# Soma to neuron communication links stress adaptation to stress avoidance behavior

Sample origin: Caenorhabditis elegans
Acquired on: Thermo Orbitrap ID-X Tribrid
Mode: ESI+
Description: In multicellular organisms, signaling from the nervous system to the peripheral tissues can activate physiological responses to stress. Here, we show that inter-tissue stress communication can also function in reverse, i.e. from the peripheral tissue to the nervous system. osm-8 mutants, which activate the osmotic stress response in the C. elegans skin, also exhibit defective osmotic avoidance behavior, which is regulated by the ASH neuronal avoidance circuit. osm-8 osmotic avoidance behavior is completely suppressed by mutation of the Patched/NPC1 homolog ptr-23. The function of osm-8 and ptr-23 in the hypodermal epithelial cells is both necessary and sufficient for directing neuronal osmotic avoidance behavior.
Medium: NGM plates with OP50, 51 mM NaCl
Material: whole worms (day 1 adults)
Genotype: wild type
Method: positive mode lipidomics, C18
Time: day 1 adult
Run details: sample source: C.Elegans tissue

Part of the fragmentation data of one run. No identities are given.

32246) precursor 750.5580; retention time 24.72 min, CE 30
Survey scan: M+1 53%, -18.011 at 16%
292.083 [2]
215.595 [2]
112.162 [2]
89.955 [2]
88.112 [100]

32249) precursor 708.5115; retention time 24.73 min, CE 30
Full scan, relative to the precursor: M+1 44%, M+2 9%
607.396 [91]
551.330 [100]
495.267 [95]
265.235 [31]

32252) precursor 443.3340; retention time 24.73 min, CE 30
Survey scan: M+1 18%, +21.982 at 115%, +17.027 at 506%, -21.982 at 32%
443.336 [100]
377.898 [16]
146.010 [15]
143.133 [16]
113.091 [15]

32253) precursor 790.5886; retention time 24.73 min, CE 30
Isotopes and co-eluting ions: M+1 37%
402.059 [45]
167.815 [44]
133.086 [61]
89.060 [100]

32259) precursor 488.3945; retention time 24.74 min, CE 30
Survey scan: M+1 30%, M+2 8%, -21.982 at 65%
351.300 [88]
298.001 [100]
74.097 [99]

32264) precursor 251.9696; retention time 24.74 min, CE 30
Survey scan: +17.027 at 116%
177.713 [18]
153.720 [18]
102.127 [100]
88.349 [19]
53.571 [18]

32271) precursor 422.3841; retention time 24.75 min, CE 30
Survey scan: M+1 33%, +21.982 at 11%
222.147 [100]
107.585 [94]
94.881 [99]
77.179 [84]
53.554 [91]

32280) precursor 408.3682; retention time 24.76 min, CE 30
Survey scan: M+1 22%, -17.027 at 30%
204.769 [77]
195.123 [100]

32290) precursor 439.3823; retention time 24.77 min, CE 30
414.517 [83]
203.451 [87]
168.795 [86]
105.881 [66]
57.549 [69]
56.545 [79]
52.860 [82]
50.714 [100]
50.631 [64]

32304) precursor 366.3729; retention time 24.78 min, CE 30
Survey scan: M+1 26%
366.375 [100]
222.510 [46]
166.296 [37]
131.206 [40]
54.673 [37]

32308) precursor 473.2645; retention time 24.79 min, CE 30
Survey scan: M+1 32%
462.722 [22]
265.173 [18]
265.085 [19]
92.906 [20]
66.019 [19]
59.060 [100]

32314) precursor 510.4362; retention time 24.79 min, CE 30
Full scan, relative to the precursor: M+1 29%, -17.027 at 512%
299.902 [100]
235.732 [86]
202.207 [87]
167.928 [90]
99.999 [82]

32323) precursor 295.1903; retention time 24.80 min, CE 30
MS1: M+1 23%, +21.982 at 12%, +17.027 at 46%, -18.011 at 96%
241.328 [100]
77.351 [86]

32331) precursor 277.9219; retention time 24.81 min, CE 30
146.153 [32]
131.597 [31]
107.967 [100]
58.234 [31]

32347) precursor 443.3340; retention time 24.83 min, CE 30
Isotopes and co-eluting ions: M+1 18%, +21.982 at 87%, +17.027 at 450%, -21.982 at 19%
443.334 [100]
234.151 [13]
71.188 [16]

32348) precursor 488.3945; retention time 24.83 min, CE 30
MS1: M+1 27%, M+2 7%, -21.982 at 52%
216.552 [88]
95.577 [88]
87.054 [100]

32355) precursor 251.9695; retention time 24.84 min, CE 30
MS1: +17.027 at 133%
165.189 [15]
162.295 [17]
102.128 [100]
75.773 [16]
67.492 [17]
66.358 [15]
66.353 [16]

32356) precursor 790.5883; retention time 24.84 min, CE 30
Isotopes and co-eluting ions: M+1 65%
171.436 [68]
158.635 [56]
133.587 [59]
116.898 [51]
98.339 [54]
89.060 [100]

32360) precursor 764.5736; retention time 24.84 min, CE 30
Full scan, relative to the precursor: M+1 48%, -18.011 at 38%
691.248 [4]
227.001 [3]
203.138 [4]
102.128 [100]

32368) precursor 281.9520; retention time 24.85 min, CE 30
244.985 [41]
220.730 [47]
112.523 [43]
104.993 [100]
93.135 [42]
52.746 [43]

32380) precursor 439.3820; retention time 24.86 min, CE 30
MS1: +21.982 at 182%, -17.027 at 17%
260.337 [45]
191.164 [50]
133.575 [55]
108.387 [47]
89.060 [100]
64.423 [58]
56.434 [52]
55.739 [50]

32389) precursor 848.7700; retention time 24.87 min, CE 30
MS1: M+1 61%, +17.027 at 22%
378.146 [98]
373.390 [88]
334.364 [87]
315.051 [95]
255.062 [100]
99.033 [91]

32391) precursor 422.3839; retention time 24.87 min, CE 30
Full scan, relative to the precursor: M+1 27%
282.168 [99]
249.575 [100]
192.711 [94]
162.626 [91]
146.819 [89]
74.266 [93]

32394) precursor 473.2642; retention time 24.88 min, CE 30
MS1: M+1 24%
76.879 [27]
62.924 [27]
59.060 [100]

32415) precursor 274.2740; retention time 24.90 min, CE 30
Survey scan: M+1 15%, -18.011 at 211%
274.274 [100]
222.445 [16]
153.010 [15]
108.664 [17]
107.967 [15]
73.475 [13]
58.476 [15]

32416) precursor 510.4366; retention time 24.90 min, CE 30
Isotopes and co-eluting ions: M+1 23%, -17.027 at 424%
503.614 [100]
89.060 [100]
88.111 [83]
62.083 [90]
55.077 [97]

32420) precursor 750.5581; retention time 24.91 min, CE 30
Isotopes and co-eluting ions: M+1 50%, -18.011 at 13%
348.964 [3]
280.295 [2]
88.112 [100]

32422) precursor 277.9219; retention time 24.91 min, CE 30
146.154 [33]
132.138 [38]
107.967 [100]
103.758 [26]
63.634 [25]
60.852 [29]

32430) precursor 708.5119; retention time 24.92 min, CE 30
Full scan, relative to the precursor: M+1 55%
663.451 [48]
607.395 [97]
601.157 [36]
551.329 [99]
495.269 [100]
434.825 [33]
360.397 [35]

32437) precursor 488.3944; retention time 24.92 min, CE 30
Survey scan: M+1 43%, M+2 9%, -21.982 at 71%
359.363 [100]
123.909 [72]
64.041 [80]
53.970 [79]

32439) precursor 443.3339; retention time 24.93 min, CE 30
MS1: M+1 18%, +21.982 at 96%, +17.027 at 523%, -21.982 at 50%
443.336 [100]
321.009 [15]
110.040 [16]
72.924 [16]
55.062 [15]

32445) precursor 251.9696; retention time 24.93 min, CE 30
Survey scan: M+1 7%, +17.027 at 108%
213.028 [21]
153.884 [21]
102.128 [100]
63.649 [22]
55.228 [20]

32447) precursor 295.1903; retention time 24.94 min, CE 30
287.384 [97]
249.981 [84]
194.522 [100]
140.933 [89]
91.049 [83]
77.615 [84]
52.433 [91]

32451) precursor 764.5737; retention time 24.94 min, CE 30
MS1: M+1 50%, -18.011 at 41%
533.011 [3]
202.525 [3]
168.700 [3]
121.419 [3]
102.127 [100]

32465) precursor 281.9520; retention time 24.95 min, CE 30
267.990 [56]
221.432 [58]
145.692 [60]
122.543 [56]
116.183 [59]
104.992 [100]
80.636 [60]
58.874 [60]

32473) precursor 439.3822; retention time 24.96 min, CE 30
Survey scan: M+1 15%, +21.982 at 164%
385.035 [91]
336.905 [97]
131.989 [93]
51.940 [100]

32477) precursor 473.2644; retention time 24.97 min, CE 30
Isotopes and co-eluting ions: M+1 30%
238.984 [21]
210.251 [17]
186.991 [20]
136.020 [19]
59.060 [100]

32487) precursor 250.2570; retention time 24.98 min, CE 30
222.064 [17]
133.142 [100]
132.138 [90]
119.126 [28]
118.123 [19]
107.967 [23]
80.947 [17]

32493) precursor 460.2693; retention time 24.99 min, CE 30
383.315 [51]
159.065 [100]
119.085 [48]
88.112 [18]

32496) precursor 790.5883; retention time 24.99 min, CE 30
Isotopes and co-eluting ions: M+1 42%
481.046 [42]
305.951 [42]
89.060 [100]
85.079 [37]

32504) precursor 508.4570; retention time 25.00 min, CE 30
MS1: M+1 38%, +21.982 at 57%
250.505 [54]
122.046 [59]
118.123 [54]
88.112 [100]
78.139 [52]
72.353 [54]
64.127 [55]

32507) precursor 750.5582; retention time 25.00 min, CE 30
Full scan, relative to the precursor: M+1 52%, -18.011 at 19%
88.112 [100]

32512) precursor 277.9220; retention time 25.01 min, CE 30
179.784 [25]
176.345 [22]
159.633 [21]
119.141 [25]
107.967 [100]
85.744 [23]
70.252 [25]
56.485 [22]
53.726 [24]

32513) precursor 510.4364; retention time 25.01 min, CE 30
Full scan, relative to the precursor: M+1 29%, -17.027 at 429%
440.269 [93]
258.366 [96]
106.338 [100]
56.277 [88]

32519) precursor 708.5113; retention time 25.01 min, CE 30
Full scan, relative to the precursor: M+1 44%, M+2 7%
689.590 [26]
663.461 [40]
607.395 [70]
551.332 [86]
516.701 [29]
495.267 [100]
472.728 [28]
439.205 [33]
117.107 [30]

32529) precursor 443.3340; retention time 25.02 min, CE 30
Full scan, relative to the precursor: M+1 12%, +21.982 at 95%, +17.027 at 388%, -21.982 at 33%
443.336 [100]
381.025 [17]
97.430 [16]
56.443 [15]

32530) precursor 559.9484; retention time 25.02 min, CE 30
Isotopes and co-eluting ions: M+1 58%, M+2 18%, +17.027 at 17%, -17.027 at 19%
543.903 [100]
542.408 [57]
367.673 [57]
88.112 [47]
81.058 [51]
65.094 [44]
59.953 [50]

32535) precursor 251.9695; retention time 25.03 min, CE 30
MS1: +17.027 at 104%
121.751 [25]
111.365 [28]
102.128 [100]
65.641 [24]
54.323 [22]
50.470 [22]

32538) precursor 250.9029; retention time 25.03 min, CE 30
133.142 [100]
132.139 [67]
118.122 [45]
107.967 [40]
96.126 [18]

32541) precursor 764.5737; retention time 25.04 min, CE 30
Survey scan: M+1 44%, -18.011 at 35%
102.128 [100]

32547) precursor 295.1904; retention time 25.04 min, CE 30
237.555 [100]

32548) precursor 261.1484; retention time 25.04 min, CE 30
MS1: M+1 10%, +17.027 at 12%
188.628 [100]

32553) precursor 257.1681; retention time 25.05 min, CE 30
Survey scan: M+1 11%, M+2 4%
257.267 [37]
257.168 [100]

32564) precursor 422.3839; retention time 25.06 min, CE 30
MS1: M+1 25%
245.901 [100]
185.188 [75]
185.136 [75]
161.673 [86]
77.690 [79]
50.350 [75]

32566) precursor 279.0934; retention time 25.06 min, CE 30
279.093 [18]
271.940 [6]
173.147 [8]
149.023 [100]
94.984 [7]
57.070 [7]

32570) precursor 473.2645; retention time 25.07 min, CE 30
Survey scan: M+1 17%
395.620 [25]
169.018 [22]
106.734 [19]
106.645 [19]
59.060 [100]
50.512 [22]

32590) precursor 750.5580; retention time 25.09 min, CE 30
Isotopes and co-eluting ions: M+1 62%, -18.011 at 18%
681.599 [3]
449.048 [3]
283.901 [3]
237.999 [2]
88.112 [100]

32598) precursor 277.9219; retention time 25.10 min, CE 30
212.463 [24]
159.319 [26]
145.234 [24]
139.626 [28]
107.967 [100]
107.664 [27]
101.188 [24]
80.756 [26]
69.062 [27]
67.646 [25]
65.861 [35]

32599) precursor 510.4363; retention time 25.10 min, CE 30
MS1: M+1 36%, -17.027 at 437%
471.226 [89]
225.175 [95]
181.124 [94]
62.927 [100]

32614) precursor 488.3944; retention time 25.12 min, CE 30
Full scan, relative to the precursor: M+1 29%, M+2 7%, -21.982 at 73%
406.883 [99]
288.830 [100]
223.987 [92]
216.842 [89]
166.857 [95]
61.895 [91]

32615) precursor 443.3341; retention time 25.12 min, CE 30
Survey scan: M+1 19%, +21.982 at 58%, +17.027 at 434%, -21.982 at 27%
443.336 [100]
342.327 [14]
205.332 [14]
80.450 [15]
65.212 [15]

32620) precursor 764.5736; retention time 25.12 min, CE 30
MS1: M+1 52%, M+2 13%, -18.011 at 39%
102.128 [100]

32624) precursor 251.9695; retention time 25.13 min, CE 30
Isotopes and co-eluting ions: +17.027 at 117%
241.474 [16]
198.701 [19]
102.127 [100]
86.326 [19]
60.587 [15]
53.841 [15]
